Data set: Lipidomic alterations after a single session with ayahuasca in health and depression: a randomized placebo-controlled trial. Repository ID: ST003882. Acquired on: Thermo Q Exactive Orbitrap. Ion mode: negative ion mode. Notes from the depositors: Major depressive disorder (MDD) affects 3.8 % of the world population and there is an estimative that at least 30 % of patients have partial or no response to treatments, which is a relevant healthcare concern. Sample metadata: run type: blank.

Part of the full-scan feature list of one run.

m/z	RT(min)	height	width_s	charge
266.1514	0.06	8.2e4	9	-
209.0168	0.07	8.9e4	3	-
268.9461	0.10	9.1e4	6	-
325.3111	0.12	9.5e4	5	-
327.2536	0.12	8.1e4	11	-
125.9907	0.12	7.2e4	8	-
174.9373	0.13	2.5e5	6	-
330.8414	0.13	1.2e5	6	-
486.1361	0.13	1.1e5	7	-
243.0871	0.13	1.0e5	12	-
194.9277	0.13	8.7e4	7	-
339.3264	0.13	8.4e4	4	-
364.9850	0.13	8.1e4	6	-
564.1126	0.13	8.0e4	5	-
231.1236	0.13	6.8e4	8	-
369.3006	0.13	6.5e4	13	-
330.8921	0.14	3.3e5	5	-
262.9532	0.14	1.6e5	6	-
504.8572	0.14	1.2e5	11	-
500.1514	0.14	1.1e5	9	-
271.9251	0.14	8.3e4	7	-
233.1027	0.14	6.9e4	14	-
340.9303	0.15	3.3e5	5	-
208.9241	0.15	2.5e5	15	-
163.0247	0.15	2.1e5	9	-
418.9073	0.15	1.9e5	7	-
297.2798	0.15	1.0e5	11	-
154.9186	0.15	9.2e4	5	-
253.9141	0.15	8.6e4	3	-
233.0302	0.15	7.7e4	7	-
415.2334	0.15	6.7e4	6	-
191.0197	0.17	2.2e5	9	-
234.9137	0.17	1.5e5	15	-
591.1416	0.17	8.8e4	8	-
203.0194	0.17	8.5e4	8	-
197.0819	0.17	6.8e4	5	-
214.8326	0.18	1.8e5	25	-
229.1079	0.18	1.2e5	12	-
199.0527	0.18	8.8e4	56	-
287.1134	0.18	8.7e4	3	-
472.8071	0.18	7.9e4	5	-
125.9001	0.19	3.1e5	7	-
171.8315	0.19	2.5e5	18	-
177.0403	0.19	2.2e5	9	-
412.8400	0.19	1.3e5	9	-
217.0348	0.19	8.8e4	15	-
330.9013	0.19	7.0e4	6	-
370.9225	0.20	1.1e5	8	-
159.1025	0.20	1.0e5	7	-
149.0606	0.20	8.6e4	13	-
183.0662	0.20	7.1e4	8	-
312.8902	0.20	7.1e4	5	-
116.9345	0.21	1.1e5	30	-
172.9499	0.21	1.0e5	15	-
357.1916	0.21	7.6e4	9	-
117.0556	0.21	6.8e4	8	-
303.1081	0.22	1.2e5	6	-
311.2953	0.22	1.2e5	12	-
201.0405	0.22	1.1e5	4	-
334.8635	0.22	1.0e5	9	-
401.2175	0.22	8.9e4	11	-
272.8951	0.22	8.5e4	15	-
275.1135	0.22	8.2e4	4	-
229.1443	0.22	8.0e4	5	-
125.9000	0.24	2.2e5	10	-
312.9067	0.24	9.8e4	11	-
261.1342	0.24	7.2e4	11	-
364.8768	0.25	8.7e4	4	-
331.1762	0.25	7.7e4	12	-
169.0506	0.25	7.1e4	15	-
341.1957	0.25	6.8e4	5	-
208.8534	0.26	1.1e5	16	-
155.1077	0.26	9.3e4	15	-
142.0120	0.26	8.8e4	8	-
543.2840	0.26	8.6e4	7	-
294.1790	0.26	7.6e4	8	-
158.9116	0.26	7.0e4	7	-
134.8946	0.27	3.8e5	13	-
116.9285	0.27	3.4e5	14	-
446.8604	0.27	1.6e5	14	-
147.9465	0.27	1.2e5	20	-
285.2072	0.27	9.7e4	4	-
294.8958	0.27	9.5e4	27	-
192.9111	0.27	8.5e4	13	-
155.0051	0.27	7.8e4	12	-
286.7822	0.27	6.6e4	11	-
232.9366	0.28	1.5e5	8	-
286.9250	0.28	1.3e5	12	-
136.8916	0.28	1.1e5	16	-
817.5785	0.28	1.1e5	9	-
168.0301	0.28	9.5e4	12	-
271.2281	0.28	7.5e4	7	-
195.9058	0.30	2.6e5	12	-
275.9711	0.30	1.4e5	27	-
415.8703	0.30	1.3e5	17	-
250.9352	0.30	1.0e5	12	-
127.0764	0.30	9.4e4	12	-
350.8499	0.30	8.2e4	12	-
353.9487	0.30	7.6e4	28	-
347.1709	0.30	7.6e4	6	-
197.1182	0.30	7.5e4	5	-
592.8150	0.30	7.1e4	15	-
235.9278	0.30	6.9e4	12	-
353.8567	0.31	8.5e4	20	-
219.0872	0.31	7.7e4	3	-
431.2282	0.31	7.1e4	7	-
316.8859	0.32	8.6e4	12	-
432.9878	0.33	1.5e5	22	-
333.1554	0.33	1.0e5	17	-
484.9134	0.33	9.1e4	15	-
145.0869	0.33	8.8e4	15	-
113.0244	0.33	8.3e4	14	-
358.9516	0.35	3.0e5	20	1
512.8383	0.35	1.7e5	31	-
598.8205	0.36	1.5e5	22	-
394.8629	0.36	1.4e5	17	-
295.8878	0.36	1.4e5	24	-
315.9351	0.36	1.3e5	17	-
433.8313	0.36	8.3e4	10	-
201.0405	0.36	7.7e4	6	-
223.0282	0.36	7.1e4	17	-
490.8513	0.37	3.2e5	16	1
412.8243	0.37	3.0e5	26	-
568.8279	0.37	1.5e5	17	-
550.8594	0.37	1.1e5	27	-
442.2652	0.37	1.1e5	6	-
600.8182	0.37	8.8e4	20	-
377.0034	0.37	7.1e4	29	-
445.8625	0.38	2.7e5	17	-
125.8999	0.38	2.3e5	11	-
212.8347	0.38	1.7e5	28	-
312.9064	0.38	1.0e5	9	-
273.8831	0.38	8.9e4	12	-
172.9639	0.38	8.2e4	9	-
261.0616	0.38	6.9e4	3	-
406.9360	0.39	3.6e5	19	1
510.8094	0.39	2.7e5	25	-
629.7456	0.39	1.9e5	23	-
504.8303	0.39	1.2e5	17	-
350.8722	0.39	1.2e5	13	-
370.9228	0.39	1.1e5	17	-
364.9850	0.39	1.1e5	7	-
388.8791	0.39	9.6e4	12	-
570.8265	0.39	8.3e4	6	-
436.9286	0.39	6.9e4	7	-
236.9530	0.41	3.5e5	18	-
502.8333	0.41	2.3e5	19	-
449.8454	0.41	2.0e5	24	-
413.8238	0.41	1.2e5	30	-
766.6899	0.41	1.1e5	22	-
331.9556	0.41	1.0e5	9	-
580.8104	0.41	8.1e4	10	-
491.8008	0.41	7.8e4	9	-
403.1967	0.41	7.5e4	8	-
310.9481	0.41	7.5e4	4	-
375.1658	0.41	7.3e4	6	-
297.9172	0.41	7.1e4	12	-
349.8750	0.42	2.1e5	17	-
350.8604	0.42	1.4e5	15	-
172.9500	0.42	1.1e5	25	-
310.9564	0.42	9.2e4	15	-
415.2335	0.42	9.0e4	8	-
345.1552	0.42	8.7e4	31	-
489.2475	0.42	8.6e4	21	-
334.8635	0.42	7.3e4	6	-
413.8733	0.43	2.5e5	19	-
552.7663	0.43	2.0e5	20	-
630.7434	0.43	1.7e5	17	-
610.7894	0.43	1.4e5	25	-
519.2400	0.43	1.3e5	22	-
472.8417	0.43	9.3e4	14	-
343.1759	0.43	6.8e4	14	-
217.0716	0.44	9.5e4	17	-
470.8847	0.45	2.4e5	15	-
549.8598	0.45	1.0e5	16	-
572.8050	0.47	2.1e5	29	1
442.2651	0.47	1.1e5	16	-
350.8498	0.47	8.0e4	18	-
376.9438	0.48	2.0e5	17	-
471.8818	0.48	1.9e5	13	-
458.0098	0.48	1.5e5	13	-
548.8622	0.48	1.2e5	16	-
237.9575	0.48	7.5e4	16	-
767.6896	0.48	7.2e4	8	-
628.7462	0.49	3.7e5	24	-
237.9502	0.49	2.1e5	21	-
385.9703	0.49	2.1e5	22	-
688.7130	0.49	1.9e5	20	1
230.9346	0.49	1.6e5	11	-
378.9406	0.49	1.3e5	12	-
298.9659	0.49	1.0e5	24	-
219.0072	0.49	7.9e4	9	-
278.0005	0.50	3.9e5	35	-
509.8120	0.50	3.6e5	25	-
435.8607	0.50	1.5e5	27	-
494.8279	0.50	1.5e5	33	-
452.8729	0.50	1.4e5	20	-
218.9632	0.50	1.2e5	33	-
529.8516	0.50	1.2e5	15	-
625.8396	0.50	1.1e5	12	-
414.8213	0.50	9.6e4	25	-
225.7959	0.52	7.4e4	5	-
547.8627	0.53	2.9e5	15	-
451.8748	0.53	2.5e5	15	-
453.8721	0.53	8.2e4	13	-
203.0925	0.53	7.8e4	16	-
216.0086	0.53	6.8e4	22	-
472.8819	0.53	6.6e4	14	-
386.9695	0.53	6.4e4	5	-
394.9032	0.54	9.1e4	18	-
574.8026	0.54	8.6e4	20	-
387.2024	0.54	7.3e4	7	-
154.9407	0.54	6.8e4	13	-
433.9550	0.55	2.2e5	18	-
225.1133	0.55	6.7e4	17	-
188.8974	0.56	3.4e5	13	-
470.8281	0.56	1.0e5	31	-
357.9744	0.56	9.5e4	17	-
147.9465	0.56	6.9e4	9	-
298.1562	0.57	7.1e4	4	-
307.9930	0.59	3.3e5	23	-
125.8997	0.59	1.3e5	13	-
452.0719	0.59	9.7e4	28	-
470.2800	0.59	8.2e4	10	-
357.1916	0.59	7.1e4	9	-
530.0486	0.59	6.8e4	9	-
225.7959	0.59	6.6e4	13	-
375.8938	0.60	2.4e5	48	-
546.2590	0.60	1.8e5	18	-
130.9921	0.61	2.6e5	13	-
141.0613	0.61	7.0e4	7	-
392.8507	0.61	6.7e4	18	-
389.1815	0.61	6.4e4	7	-
253.1444	0.64	7.6e4	15	-
145.0869	0.64	6.9e4	13	-
125.9000	0.67	1.4e5	10	-
534.8202	0.67	1.0e5	19	-
229.1079	0.67	7.7e4	34	-
285.1341	0.67	7.3e4	11	-
300.9119	0.67	7.2e4	9	-
543.2840	0.67	6.6e4	12	-
356.9766	0.70	1.4e5	22	-
155.1076	0.70	7.8e4	32	-
259.1551	0.70	6.8e4	17	-
436.8580	0.72	9.0e4	28	-
131.0614	0.72	7.3e4	16	-
373.1862	0.74	3.2e5	5	-
283.9177	0.74	9.8e4	4	-
315.1812	0.74	7.2e4	10	-
283.9092	0.75	3.4e5	4	-
140.9863	0.75	2.4e5	4	-
244.9501	0.75	2.3e5	4	-
126.9050	0.75	2.2e5	5	-
210.9216	0.75	1.9e5	4	-
274.8968	0.75	1.5e5	4	-
144.0271	0.75	1.0e5	8	-
361.9209	0.75	8.9e4	3	-
525.0702	0.75	7.8e4	3	-
285.1706	0.75	7.8e4	9	-
327.2539	0.75	7.7e4	21	-
192.9467	0.75	7.1e4	3	-
364.9510	0.76	2.4e5	6	-
131.0349	0.76	2.2e5	5	-
117.0193	0.76	2.0e5	5	-
260.8731	0.76	1.5e5	4	-
110.5716	0.76	1.3e5	4	-
127.9965	0.76	1.3e5	30	-
170.9846	0.76	1.1e5	3	-
225.9805	0.76	9.8e4	4	-
115.0037	0.76	9.2e4	9	-
601.3222	0.76	8.8e4	5	-
401.2177	0.76	8.3e4	25	-
229.1444	0.76	7.2e4	32	-
150.9887	0.76	6.9e4	44	-
123.0564	0.76	6.9e4	14	-
290.8835	0.76	6.7e4	9	-
202.9411	0.76	6.6e4	4	-
314.9819	0.77	1.3e5	20	-
334.8634	0.77	1.2e5	3	-
331.1762	0.77	9.7e4	12	-
167.0712	0.77	7.9e4	11	-
216.0128	0.77	7.9e4	4	-
253.1443	0.77	7.3e4	19	-
118.9419	0.77	6.6e4	4	-
209.0042	0.78	2.0e5	31	-
500.9156	0.78	9.8e4	28	-
203.0924	0.78	9.6e4	6	-
240.0590	0.78	8.3e4	23	-
117.0557	0.78	7.4e4	119	-
249.1495	0.78	7.3e4	24	-
147.9629	0.79	2.0e5	94	-
258.0229	0.79	8.3e4	5	-
291.0075	0.81	1.7e5	19	-
315.1450	0.81	1.7e5	8	-
131.0713	0.81	9.7e4	20	-
388.0292	0.81	8.5e4	8	-
227.0529	0.81	8.5e4	15	-
255.0872	0.81	7.9e4	3	-
398.9272	0.81	7.7e4	30	-
128.0357	0.81	7.0e4	6	-
237.9498	0.81	6.7e4	12	-
418.9126	0.82	2.6e5	35	-
141.0242	0.82	2.0e5	62	-
327.1437	0.82	1.2e5	6	-
211.0974	0.82	8.6e4	5	-
172.9499	0.82	8.4e4	6	-
213.1132	0.82	7.9e4	25	-
113.0244	0.82	7.4e4	5	-
137.0355	0.82	7.3e4	7	-
140.9717	0.83	2.4e5	13	-
228.1603	0.84	1.2e5	4	-
159.1025	0.84	1.1e5	27	-
168.9993	0.84	7.7e4	32	-
240.9452	0.85	1.2e5	34	-
173.1181	0.85	1.0e5	10	-
345.0152	0.85	9.4e4	22	-
287.1500	0.85	8.5e4	7	-
337.2358	0.85	6.6e4	7	-
473.2751	0.87	3.7e5	4	-
125.9002	0.87	1.7e5	7	-
309.1706	0.87	1.1e5	4	-
299.1861	0.87	7.7e4	5	-
220.1465	0.87	7.6e4	5	-
305.0592	0.87	7.2e4	15	-
236.1053	0.88	2.7e5	4	-
144.0277	0.88	2.4e5	10	-
759.4643	0.88	1.8e5	5	1
496.8899	0.88	1.7e5	33	-
221.1546	0.88	1.5e5	5	-
378.1532	0.88	1.4e5	4	-
269.1314	0.88	1.2e5	4	-
263.0124	0.88	9.8e4	29	-
416.8837	0.88	6.9e4	30	-
219.0070	0.88	6.5e4	6	-
375.1785	0.89	3.0e5	4	-
239.1289	0.89	3.0e5	7	-
181.0094	0.89	1.5e5	33	-
440.9489	0.89	1.2e5	29	-
534.8200	0.89	1.0e5	34	-
215.1651	0.89	8.8e4	27	-
195.1389	0.89	7.7e4	10	-
172.1061	0.89	7.5e4	21	-
417.3219	0.89	7.4e4	12	-
332.8837	0.91	1.5e5	139	-
146.9717	0.91	1.4e5	17	-
187.1339	0.91	9.9e4	69	-
298.1562	0.91	9.5e4	14	-
474.9076	0.91	8.7e4	14	-
329.2331	0.91	6.6e4	5	-
265.1478	0.92	3.1e5	10	1
474.8536	0.92	2.5e5	150	-
297.0077	0.92	1.7e5	28	-
397.9307	0.92	1.1e5	32	-
337.9645	0.92	9.1e4	14	-
470.2790	0.92	8.0e4	17	-
334.9382	0.92	7.9e4	10	-
251.1481	0.92	6.7e4	18	-
276.9429	0.93	3.3e5	52	-
141.0625	0.93	2.1e5	7	-
294.9424	0.93	8.9e4	4	-
377.0853	0.93	8.5e4	3	-
130.9922	0.93	6.5e4	4	-
478.9335	0.94	1.9e5	27	-
404.1038	0.94	9.0e4	4	-
284.9903	0.94	7.6e4	32	-
274.8795	0.94	6.5e4	7	-
407.1867	0.94	6.5e4	5	-
215.0328	0.95	2.0e5	4	-
556.8564	0.95	1.6e5	40	-
257.0519	0.95	8.0e4	29	-
701.4112	0.95	6.7e4	4	-
358.9453	0.97	3.1e5	32	-
469.0288	0.97	1.3e5	26	-
343.1759	0.97	6.6e4	13	-
277.1808	0.98	3.1e5	4	-
141.0612	0.98	2.3e5	18	-
224.0232	0.98	2.3e5	40	-
147.0132	0.98	7.6e4	26	-
537.3460	0.98	6.7e4	13	-
140.9996	0.99	8.8e4	22	-
467.1919	0.99	8.2e4	4	-
371.1702	0.99	7.1e4	46	-
399.0395	0.99	6.6e4	8	-
217.0482	1.00	1.5e5	7	-
463.0119	1.00	1.1e5	10	-
333.1556	1.00	6.8e4	11	-
153.0921	1.00	6.4e4	67	-
151.0399	1.02	3.1e5	9	-
140.9726	1.02	2.2e5	13	-
309.1743	1.02	1.2e5	4	-
125.9001	1.02	1.2e5	13	-
213.0555	1.02	7.6e4	3	-
433.2078	1.02	7.4e4	16	-
357.1553	1.02	7.4e4	7	-
285.2072	1.02	7.0e4	22	-
141.0625	1.03	1.9e5	5	-
181.0717	1.03	1.6e5	6	-
136.0165	1.03	1.3e5	5	-
375.1810	1.04	3.0e5	4	1
418.9670	1.04	2.1e5	31	-
